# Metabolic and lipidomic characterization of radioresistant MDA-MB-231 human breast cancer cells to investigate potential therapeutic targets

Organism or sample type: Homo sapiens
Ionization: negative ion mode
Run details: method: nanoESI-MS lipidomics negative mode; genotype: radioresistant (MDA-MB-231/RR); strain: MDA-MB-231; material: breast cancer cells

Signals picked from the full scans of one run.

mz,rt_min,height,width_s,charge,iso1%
565.0,0.49,1.3e4,17,-,-
535.1,0.49,9.5e3,10,-,-
818.4,0.49,7.7e3,9,-,-
568.2,0.49,7.5e3,8,1,38
563.0,0.50,2.0e4,11,-,-
788.2,0.50,1.4e4,11,1,41
537.0,0.50,1.2e4,7,-,-
761.3,0.50,8.4e3,8,-,-
582.7,0.50,7.7e3,17,-,-
615.9,0.50,8.3e3,9,-,-
585.2,0.50,1.3e4,1,-,-
587.0,0.50,9.7e3,5,-,-
807.5,0.50,9.6e3,12,-,-
759.9,0.51,8.9e3,10,-,-
537.0,0.51,1.1e4,6,-,-
788.4,0.51,1.4e4,18,-,-
610.3,0.52,9.1e3,8,-,-
564.2,0.52,1.3e4,12,-,-
760.3,0.52,8.7e3,16,-,-
578.0,0.52,7.6e3,6,-,-
535.9,0.52,7.4e3,15,-,-
608.4,0.52,9.2e3,20,-,-
786.5,0.53,1.3e4,4,-,-
585.8,0.53,1.0e4,11,-,-
585.2,0.54,1.5e4,3,-,-
788.1,0.54,1.4e4,6,-,-
885.6,0.54,1.0e4,4,-,-
594.1,0.54,1.4e4,8,-,-
562.5,0.54,1.2e4,3,-,-
563.2,0.54,1.6e4,2,-,-
718.6,0.54,8.1e3,9,-,-
578.0,0.54,7.7e3,6,-,-
608.7,0.55,7.6e3,6,-,-
583.8,0.55,7.6e3,2,-,-
584.7,0.55,1.6e4,13,-,-
537.2,0.55,1.0e4,2,1,50
616.1,0.56,8.2e3,9,-,-
747.6,0.56,8.0e3,3,-,-
596.2,0.56,8.0e3,9,-,-
564.0,0.56,1.3e4,6,-,-
587.0,0.56,1.0e4,6,-,-
785.2,0.56,8.8e3,5,-,-
565.9,0.56,8.2e3,3,-,-
562.0,0.56,8.1e3,3,-,-
563.6,0.57,8.3e3,1,-,-
807.5,0.57,8.8e3,14,-,-
608.9,0.57,7.7e3,17,-,-
785.9,0.57,1.6e4,14,-,-
562.5,0.57,1.0e4,2,-,-
787.7,0.57,1.0e4,10,-,-
563.9,0.58,1.3e4,2,-,-
586.6,0.58,1.0e4,12,-,-
584.1,0.58,9.4e3,2,-,-
563.2,0.58,1.5e4,1,-,-
787.6,0.58,9.3e3,2,-,-
788.8,0.58,8.9e3,1,-,-
535.1,0.58,9.3e3,7,-,-
759.8,0.59,8.2e3,5,-,-
537.0,0.60,1.3e4,8,-,-
608.0,0.60,8.3e3,6,-,-
562.0,0.60,7.9e3,6,-,-
786.8,0.60,1.1e4,13,-,-
586.1,0.60,1.0e4,30,-,-
747.6,0.60,7.8e3,4,1,72
583.6,0.60,7.8e3,6,-,-
807.8,0.60,9.1e3,11,-,-
587.2,0.61,7.5e3,1,-,-
787.8,0.61,1.1e4,6,-,-
593.9,0.61,9.7e3,3,-,-
566.5,0.61,7.3e3,1,-,-
585.2,0.61,1.2e4,2,-,-
582.8,0.61,8.4e3,14,-,-
785.4,0.61,8.1e3,1,-,-
562.5,0.61,9.0e3,1,-,-
760.7,0.61,7.7e3,3,-,-
788.6,0.62,9.1e3,2,-,-
578.0,0.62,7.6e3,12,-,-
610.1,0.62,7.7e3,8,-,-
885.6,0.62,1.1e4,8,-,-
747.6,0.62,8.4e3,5,-,-
582.9,0.62,7.4e3,10,-,-
565.1,0.63,1.5e4,13,-,-
534.9,0.63,8.3e3,8,-,-
561.2,0.63,7.4e3,4,-,-
586.9,0.63,1.0e4,4,-,-
536.6,0.63,8.8e3,8,-,-
885.7,0.63,7.9e3,2,-,-
585.0,0.63,1.6e4,5,-,-
564.3,0.63,1.4e4,13,-,-
578.3,0.63,7.2e3,2,1,57
786.3,0.64,1.4e4,5,-,-
760.2,0.64,8.3e3,8,1,70
583.9,0.64,9.0e3,2,-,-
594.2,0.64,1.2e4,8,-,-
610.7,0.64,7.5e3,24,-,-
789.2,0.64,8.6e3,18,1,47
785.3,0.65,8.4e3,1,-,-
616.1,0.65,7.9e3,14,-,-
562.5,0.65,1.3e4,1,-,-
565.1,0.66,1.5e4,8,1,59
